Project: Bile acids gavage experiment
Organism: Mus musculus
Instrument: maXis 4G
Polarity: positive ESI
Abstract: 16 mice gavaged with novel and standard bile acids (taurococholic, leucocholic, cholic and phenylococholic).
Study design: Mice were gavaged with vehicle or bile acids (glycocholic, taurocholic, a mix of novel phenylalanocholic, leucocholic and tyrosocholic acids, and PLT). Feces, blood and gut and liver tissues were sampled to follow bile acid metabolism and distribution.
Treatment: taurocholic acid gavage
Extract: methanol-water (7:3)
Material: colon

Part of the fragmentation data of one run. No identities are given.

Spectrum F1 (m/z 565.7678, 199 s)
strong (>30%): 258.143 171.150 302.099 463.217 329.180 159.080 189.124 235.107 116.075 285.159

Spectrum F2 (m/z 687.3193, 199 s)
strong (>30%): 261.144 148.062 687.325 557.250
medium (5-30%): 521.733 557.751 332.181 345.212 185.130 373.203

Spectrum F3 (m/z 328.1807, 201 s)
strong (>30%): 110.074 173.129 175.121 164.074 86.101 312.177
medium (5-30%): 174.135 295.146 170.065 180.101

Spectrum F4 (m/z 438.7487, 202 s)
strong (>30%): 120.084 129.106
medium (5-30%): 183.148 177.103 256.168 223.111 384.258 110.074 156.079 171.112

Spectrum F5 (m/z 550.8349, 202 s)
strong (>30%): 199.181 227.176 244.166 231.098
medium (5-30%): 129.105 325.184 86.102 279.136 550.835 358.209

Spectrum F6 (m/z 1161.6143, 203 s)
strong (>30%): 1161.615
medium (5-30%): 301.136 245.190 563.288
weak (<5%): 204.085 302.146 524.261 241.120 128.078 234.098

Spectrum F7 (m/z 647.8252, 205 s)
strong (>30%): 263.104 235.106 187.108 364.148 466.252
medium (5-30%): 365.153 516.778 336.159 240.133 318.142

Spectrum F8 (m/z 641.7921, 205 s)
strong (>30%): 235.108 263.103
medium (5-30%): 279.131 229.154 217.119 302.133 353.148 143.119 371.154 187.113

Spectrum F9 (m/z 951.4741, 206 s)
strong (>30%): 951.479
medium (5-30%): 401.165 452.251 500.230 569.252 587.273 330.129 402.173 204.092 365.215

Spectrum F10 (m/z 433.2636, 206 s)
strong (>30%): 110.076 175.121 129.104 223.155 251.151 229.153
medium (5-30%): 86.102 187.143 178.134 201.123

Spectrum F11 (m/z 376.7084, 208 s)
strong (>30%): 235.119 157.136 110.075
medium (5-30%): 166.064 306.155 207.126 236.120 120.085 86.101 209.103

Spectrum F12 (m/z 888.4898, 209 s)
strong (>30%): 888.494
medium (5-30%): 390.214 499.289 471.291 400.217
weak (<5%): 647.352 560.320 503.292 391.218 500.291

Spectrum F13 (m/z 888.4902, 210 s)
strong (>30%): 888.496
medium (5-30%): 390.215
weak (<5%): 400.219 499.285 391.215 560.317 647.347 471.295 685.381 685.354

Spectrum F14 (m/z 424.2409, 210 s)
strong (>30%): 118.090 100.080
medium (5-30%): 231.171 128.074 120.084
weak (<5%): 82.071 119.092 86.101 213.161 110.075

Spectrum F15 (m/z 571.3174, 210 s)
strong (>30%): 171.151 199.145 203.122
medium (5-30%): 129.105 314.172 291.166 286.138 187.076 207.112 215.106

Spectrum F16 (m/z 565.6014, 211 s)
strong (>30%): 129.105
medium (5-30%): 213.087 102.059 226.117 240.135 537.303 86.103 409.206 262.139 104.056

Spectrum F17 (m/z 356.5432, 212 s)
strong (>30%): 110.077 251.151 175.121 223.157 86.101
medium (5-30%): 116.073 84.051 187.148 166.063 185.165

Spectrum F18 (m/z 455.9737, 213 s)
strong (>30%): 136.079 237.123 110.075 120.083 283.143 229.153
medium (5-30%): 235.123 197.130 175.124 228.134

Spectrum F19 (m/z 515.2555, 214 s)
strong (>30%): 251.121 446.259
medium (5-30%): 206.100 279.115 120.084 104.057 252.124 248.161 447.260 143.120

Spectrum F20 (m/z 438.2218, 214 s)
strong (>30%): 132.069 120.084 201.056 86.102 323.091 245.150 136.078
medium (5-30%): 183.151 204.102 130.090

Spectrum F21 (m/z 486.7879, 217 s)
strong (>30%): 229.155 314.170 147.115 86.102 185.095 136.078 140.073 259.128 237.125 120.085

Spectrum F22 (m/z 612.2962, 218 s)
strong (>30%): 237.123 265.119 235.120 263.136
medium (5-30%): 347.176 136.078 110.075 443.213 229.122 86.102

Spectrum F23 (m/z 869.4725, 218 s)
strong (>30%): 683.370 570.287 666.343 553.262 580.343 684.373 598.351
medium (5-30%): 571.291 457.205 542.289

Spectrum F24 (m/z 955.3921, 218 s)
strong (>30%): 894.345 786.279 917.373 804.289 895.355 715.243 430.141 545.169 301.102 632.200

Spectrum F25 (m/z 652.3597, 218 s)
strong (>30%): 171.114 143.120 568.343 244.166 639.377 493.200
medium (5-30%): 569.346 345.165 325.187 331.169

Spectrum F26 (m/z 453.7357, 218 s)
strong (>30%): 146.083 259.164 175.121
medium (5-30%): 234.122 120.084 217.096 241.152 288.201 100.080 130.068

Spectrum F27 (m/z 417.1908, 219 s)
strong (>30%): 156.079 110.075 136.078 237.123 120.085 235.118
medium (5-30%): 243.107 192.106 225.101 174.091

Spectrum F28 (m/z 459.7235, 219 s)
strong (>30%): 213.125 136.080 110.075 120.084 235.117 86.102 116.075
medium (5-30%): 327.114 130.091 237.125

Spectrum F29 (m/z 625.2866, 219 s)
strong (>30%): 622.025 623.034
medium (5-30%): 265.121 229.151 237.120 263.138 145.062 245.112 136.078 215.138

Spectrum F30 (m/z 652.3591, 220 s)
strong (>30%): 143.120 171.114 568.343 244.166 639.379 493.203
medium (5-30%): 345.166 325.186 331.168 569.351

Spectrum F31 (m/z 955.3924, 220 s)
strong (>30%): 894.340 786.276 917.369 715.251 545.177 741.341
medium (5-30%): 787.289 430.145 301.100 896.362

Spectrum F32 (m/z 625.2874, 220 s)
strong (>30%): 622.029 623.036
medium (5-30%): 335.176 263.138 363.176 623.316 229.154 222.096 510.254 265.118

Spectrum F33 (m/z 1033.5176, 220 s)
strong (>30%): 435.189 599.339 1033.522 506.225
medium (5-30%): 600.340 436.191 528.301 486.253 581.326 507.230

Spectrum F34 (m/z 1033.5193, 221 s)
strong (>30%): 435.189 599.339 1033.525 506.227
medium (5-30%): 600.343 528.303 436.196 486.252 581.331 468.245

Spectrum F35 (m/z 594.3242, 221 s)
strong (>30%): 217.137 245.131 296.196 314.207 359.172 169.135 186.125
medium (5-30%): 214.121 201.122 427.290

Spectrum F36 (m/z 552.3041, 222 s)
strong (>30%): 146.083 259.164 263.139 287.159 247.128 116.075
medium (5-30%): 360.208 264.141 288.161 244.168

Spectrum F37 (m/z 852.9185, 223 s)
strong (>30%): 603.278 702.353 703.354 852.924 504.205
medium (5-30%): 355.160 373.169 274.102 604.278 486.195

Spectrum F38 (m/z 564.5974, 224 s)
strong (>30%): 237.123 265.118
medium (5-30%): 235.115 136.080 110.076 238.126 183.115 229.119 266.120 120.085

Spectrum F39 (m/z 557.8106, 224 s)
strong (>30%): 217.137 486.290
medium (5-30%): 245.132 172.116 272.123 218.141 104.056 326.169 487.294 86.102

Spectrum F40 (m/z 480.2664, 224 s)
strong (>30%): 428.258 263.139 215.139 120.084 116.074 242.151 187.145
medium (5-30%): 175.120 245.131 411.234

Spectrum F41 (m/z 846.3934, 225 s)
strong (>30%): 542.282 443.212
medium (5-30%): 543.281 846.404 514.282 843.469 843.415 429.202 487.244 444.226

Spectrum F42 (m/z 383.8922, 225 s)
strong (>30%): 120.084 233.164
medium (5-30%): 213.087 129.106 275.206 171.151 155.081 219.152 244.129 341.180

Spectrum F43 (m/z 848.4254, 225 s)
strong (>30%): 542.284 443.212 848.432
medium (5-30%): 846.478 543.284 328.189 846.416 429.202 515.288 808.003

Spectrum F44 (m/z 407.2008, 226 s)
strong (>30%): 120.085 213.161
medium (5-30%): 169.135 86.102 147.115 215.135 351.201 156.075 159.099 191.089

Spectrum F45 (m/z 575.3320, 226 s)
strong (>30%): 249.122 120.085 215.139 201.127 277.117 147.113 171.152 199.150 187.148
medium (5-30%): 317.172

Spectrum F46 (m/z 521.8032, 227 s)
strong (>30%): 120.085 171.115 143.121 231.168 428.262 259.165
medium (5-30%): 363.217 185.093 329.195 263.139

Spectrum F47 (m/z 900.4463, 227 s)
strong (>30%): 229.155
medium (5-30%): 230.158 685.264 816.370 430.141 531.194 429.273
weak (<5%): 894.351 303.173 472.278

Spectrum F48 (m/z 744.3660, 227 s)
strong (>30%): 529.278 247.110 742.418 741.414 515.242
medium (5-30%): 402.161 283.176 530.282 614.314 331.129

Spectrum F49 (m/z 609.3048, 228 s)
strong (>30%): 177.103 262.118 205.097 156.079 381.191 120.084
medium (5-30%): 496.290 607.312 368.228 567.324

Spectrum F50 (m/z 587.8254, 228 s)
strong (>30%): 187.146 215.139
medium (5-30%): 147.115 260.196 344.117 188.151 180.105 504.315 373.278 200.141

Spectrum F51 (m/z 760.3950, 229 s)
strong (>30%): 499.286 400.217 262.118 471.292 386.201 329.180 159.093 245.093 269.123 760.399

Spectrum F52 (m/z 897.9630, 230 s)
strong (>30%): 318.164 229.156 584.250 566.242
medium (5-30%): 465.234 556.258 585.256 319.167 897.956 552.262

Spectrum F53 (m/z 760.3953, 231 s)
strong (>30%): 499.289 400.217 262.119 471.292 760.397 386.203 685.362
medium (5-30%): 329.178 481.267 300.168

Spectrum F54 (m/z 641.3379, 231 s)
strong (>30%): 406.160 249.123 277.118 458.296 639.314 259.108 213.159 388.150 185.166 487.221

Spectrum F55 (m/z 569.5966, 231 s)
strong (>30%): 237.123 265.119
medium (5-30%): 238.126 136.079 116.075 243.135 118.086 120.083 229.154 110.077

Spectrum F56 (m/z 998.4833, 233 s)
strong (>30%): 998.489
medium (5-30%): 303.173 608.251 180.102 244.130 136.076 722.342 426.181 263.145 477.270

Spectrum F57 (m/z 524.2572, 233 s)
strong (>30%): 218.102
medium (5-30%): 331.184 120.085 219.103 187.112 183.152 217.135 175.121 136.080 86.102

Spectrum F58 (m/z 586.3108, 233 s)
strong (>30%): 185.165 213.158
medium (5-30%): 187.143 120.083 147.113 215.140 86.102 173.094 180.105 186.168

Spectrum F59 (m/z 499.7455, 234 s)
strong (>30%): 201.125
medium (5-30%): 278.152 380.145 136.078 120.083 177.103 229.120 147.115 202.125 129.105

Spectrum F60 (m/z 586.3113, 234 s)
strong (>30%): 166.052 185.167 120.085 295.168 173.095 213.160 197.132
medium (5-30%): 263.141 180.103 167.057

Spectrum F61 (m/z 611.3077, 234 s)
strong (>30%): 173.131 263.104 201.125 235.109
medium (5-30%): 129.103 136.078 147.116 376.185 86.100 260.199

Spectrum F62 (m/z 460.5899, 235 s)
strong (>30%): 207.115 120.084 244.163 235.109
medium (5-30%): 129.105 244.134 364.151 249.123 136.041 173.129

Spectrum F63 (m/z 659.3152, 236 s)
strong (>30%): 136.078 215.138
medium (5-30%): 185.166 211.145 229.156 213.162 261.121 316.185 159.089 137.079

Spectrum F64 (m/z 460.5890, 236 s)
strong (>30%): 207.113 120.084 244.165 235.107
medium (5-30%): 129.105 277.116 249.123 159.115 364.149 244.131

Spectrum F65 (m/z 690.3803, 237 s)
strong (>30%): 690.380 673.288 244.164 120.085 316.161
medium (5-30%): 364.150 187.108 657.396 586.352 674.293

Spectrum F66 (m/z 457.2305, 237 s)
strong (>30%): 206.120 207.114 120.084 126.094 129.106
medium (5-30%): 309.182 110.074 136.042 144.103 107.053

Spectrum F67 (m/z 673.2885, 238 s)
strong (>30%): 673.289 344.171 343.162
medium (5-30%): 548.204 469.254 345.173 120.083 470.261 86.100 272.158

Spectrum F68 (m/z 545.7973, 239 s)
strong (>30%): 229.153 86.102 300.153 120.083 175.121 228.135 201.124 183.112 263.139 203.084

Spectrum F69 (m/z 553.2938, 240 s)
strong (>30%): 229.154 215.139
medium (5-30%): 187.144 518.250 199.108 328.222 342.237 330.150 136.041 86.102

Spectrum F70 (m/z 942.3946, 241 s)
strong (>30%): 643.258 942.396 572.223 756.339 501.185 644.258 855.413 388.094
medium (5-30%): 369.122 502.183

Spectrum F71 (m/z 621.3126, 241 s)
strong (>30%): 359.178 263.138 331.186 452.252 506.278 229.154 567.315 339.166
medium (5-30%): 360.182 332.186

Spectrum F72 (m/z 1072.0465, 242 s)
strong (>30%): 1072.053
medium (5-30%): 903.957 904.467 903.447 904.938 742.352
weak (<5%): 551.351 1069.537 673.301 883.504

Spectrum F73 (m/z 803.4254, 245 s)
strong (>30%): 272.160 532.274 419.226 385.206 504.280
medium (5-30%): 803.431 273.162 242.151 197.130 487.259

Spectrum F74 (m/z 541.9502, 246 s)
strong (>30%): 86.102 136.079 278.152 201.125 229.119 147.117 129.105 120.085 229.154
medium (5-30%): 104.056

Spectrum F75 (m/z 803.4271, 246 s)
strong (>30%): 272.161 532.273 504.280 419.231 385.209
medium (5-30%): 197.128 505.279 533.279 273.163 344.197

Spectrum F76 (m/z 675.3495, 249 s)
strong (>30%): 451.199
medium (5-30%): 452.202 302.152 673.263 297.127 187.145 120.083
weak (<5%): 201.125 453.208 155.082

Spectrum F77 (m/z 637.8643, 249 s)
strong (>30%): 227.176 326.243 199.181
medium (5-30%): 425.311 199.146 228.179 327.245 171.151 588.377 489.308

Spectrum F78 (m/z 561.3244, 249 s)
strong (>30%): 192.104 305.183
medium (5-30%): 193.105 333.178 229.154 334.190 484.304 306.186 180.102
weak (<5%): 120.086

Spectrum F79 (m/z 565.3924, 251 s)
strong (>30%): 565.395
medium (5-30%): 158.095 563.352 175.120 192.108 136.079 115.091 193.107 244.168 227.143

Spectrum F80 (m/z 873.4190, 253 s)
strong (>30%): 572.218 501.179 643.254
medium (5-30%): 388.096 573.225 473.182 756.332 644.258 215.141 502.185

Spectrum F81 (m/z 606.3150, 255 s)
strong (>30%): 206.119 277.189 440.252
medium (5-30%): 458.266 207.120 441.246 234.113 236.127 293.186 357.098

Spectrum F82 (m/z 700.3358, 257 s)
strong (>30%): 450.168 451.176 700.332 698.317 573.231 574.246
medium (5-30%): 577.264 576.258 159.093 301.153

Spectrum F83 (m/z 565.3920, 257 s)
strong (>30%): 565.395
medium (5-30%): 175.119 156.074 187.151 563.345 201.122 188.068 330.146 336.140 494.330

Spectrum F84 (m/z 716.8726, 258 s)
strong (>30%): 171.114 143.121 286.139 357.183
medium (5-30%): 187.071 470.260 147.114 329.180 355.213 287.140

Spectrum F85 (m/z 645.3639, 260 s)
strong (>30%): 227.175 326.244 199.181
medium (5-30%): 312.227 327.242 425.305 136.080 215.142 199.145 86.102

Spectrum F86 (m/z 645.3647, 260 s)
strong (>30%): 227.176 199.183 326.243
medium (5-30%): 327.247 362.203 171.150 199.146 213.159 228.177 425.321

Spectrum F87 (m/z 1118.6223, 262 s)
strong (>30%): 531.250 1118.621
medium (5-30%): 532.253 694.316 588.369 695.319 793.383 513.242 425.313 589.371

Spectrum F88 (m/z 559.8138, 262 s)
strong (>30%): 227.173 147.079 248.123 284.137 199.181 531.250 326.242
medium (5-30%): 159.094 200.183 130.063

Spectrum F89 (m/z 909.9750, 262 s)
strong (>30%): 371.227
medium (5-30%): 372.231 480.275 244.133 226.120 365.181 517.293 173.133 516.303 485.300

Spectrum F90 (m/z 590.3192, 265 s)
strong (>30%): 344.170 343.163
medium (5-30%): 468.247 469.254 345.175 206.118 277.190 424.256 442.269
weak (<5%): 470.262

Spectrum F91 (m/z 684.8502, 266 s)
strong (>30%): 286.139 171.114 357.173 679.319 143.121 226.119
medium (5-30%): 541.302 470.258 156.080 155.088

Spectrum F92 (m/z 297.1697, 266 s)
strong (>30%): 285.159 164.073 125.087 225.138 126.096 124.080
medium (5-30%): 136.078 110.063 211.122 286.165

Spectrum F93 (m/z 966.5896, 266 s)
strong (>30%): 593.332 594.337
medium (5-30%): 244.165 595.335 591.322 839.507 966.576
weak (<5%): 726.419 489.316 513.293

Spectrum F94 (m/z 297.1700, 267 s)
strong (>30%): 285.157 124.079 164.073 110.065 211.120 271.146
medium (5-30%): 126.093 180.106 286.162 125.087

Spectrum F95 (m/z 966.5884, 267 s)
strong (>30%): 593.331 594.337
medium (5-30%): 244.166 592.322 591.316 489.307 966.579 839.506 726.412 357.254

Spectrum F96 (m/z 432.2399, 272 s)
strong (>30%): 118.090
medium (5-30%): 151.077 368.223 205.130 272.184 139.084 222.152 146.086 271.210 193.128

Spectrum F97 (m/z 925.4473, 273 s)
strong (>30%): 922.011 923.014
medium (5-30%): 511.288 286.172 493.274 512.290
weak (<5%): 287.183 471.274 412.217 817.339

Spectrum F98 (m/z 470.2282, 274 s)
strong (>30%): 345.143
medium (5-30%): 346.144 261.123 180.104 107.090 123.086 120.083 228.046 133.107 184.119

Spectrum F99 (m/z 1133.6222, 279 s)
strong (>30%): 546.255 1133.628 547.260
medium (5-30%): 709.315 588.371 284.136 425.302 548.259 229.156 326.239

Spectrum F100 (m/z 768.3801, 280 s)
strong (>30%): 180.103 339.120
medium (5-30%): 305.187 181.108 464.201 303.172 136.079 327.111 244.124 104.057
